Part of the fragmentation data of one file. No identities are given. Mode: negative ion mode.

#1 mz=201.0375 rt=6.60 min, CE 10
abundant (> 30 %) | 89.024; 201.037
less abundant (5–30 %) | 110.969
low abundance (≤ 5 %) | 88.988; 90.027; 155.951; 156.959; 157.967; 172.885

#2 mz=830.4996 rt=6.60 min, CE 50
abundant (> 30 %) | 83.051; 212.141; 229.168; 230.152
less abundant (5–30 %) | 81.036; 85.042; 86.026; 124.077; 126.057; 168.115; 169.099; 170.083; 186.125; 187.110; 210.125; 211.157; 237.136; 255.147; 272.210; 273.194; 298.189; 299.173; 339.204; 340.188; 382.246; 383.230; 400.257; 443.298

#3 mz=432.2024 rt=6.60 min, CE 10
abundant (> 30 %) | 432.201
low abundance (≤ 5 %) | 113.023; 174.955; 175.024; 233.946; 242.942; 296.889; 319.914; 343.875; 363.869; 363.905; 364.036; 364.817; 364.927; 387.901

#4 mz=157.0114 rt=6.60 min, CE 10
abundant (> 30 %) | 89.024
less abundant (5–30 %) | 157.011

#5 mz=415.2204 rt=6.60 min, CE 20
abundant (> 30 %) | 415.220
low abundance (≤ 5 %) | 178.233; 278.914

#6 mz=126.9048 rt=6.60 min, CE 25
abundant (> 30 %) | 126.905
low abundance (≤ 5 %) | 125.873

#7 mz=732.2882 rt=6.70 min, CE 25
abundant (> 30 %) | 115.052; 145.063; 228.034; 339.168; 485.236
less abundant (5–30 %) | 96.010; 224.141; 455.225; 467.226; 470.207; 486.240; 506.208; 550.198; 568.208; 583.236; 696.266; 714.276; 715.279; 732.287
low abundance (≤ 5 %) | 127.052; 181.098; 321.157; 340.170; 342.113; 437.215

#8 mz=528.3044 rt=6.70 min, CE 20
abundant (> 30 %) | 528.303

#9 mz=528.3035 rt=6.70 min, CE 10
abundant (> 30 %) | 528.302

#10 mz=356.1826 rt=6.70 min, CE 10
abundant (> 30 %) | 356.182
low abundance (≤ 5 %) | 88.988; 266.906; 284.921; 287.871; 288.935; 312.840

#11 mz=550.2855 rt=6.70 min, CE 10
abundant (> 30 %) | 550.285

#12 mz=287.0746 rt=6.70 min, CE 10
abundant (> 30 %) | 219.087; 241.069; 287.074
less abundant (5–30 %) | 167.032; 218.982; 220.090; 240.927; 242.072

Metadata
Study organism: Homo sapiens
Study: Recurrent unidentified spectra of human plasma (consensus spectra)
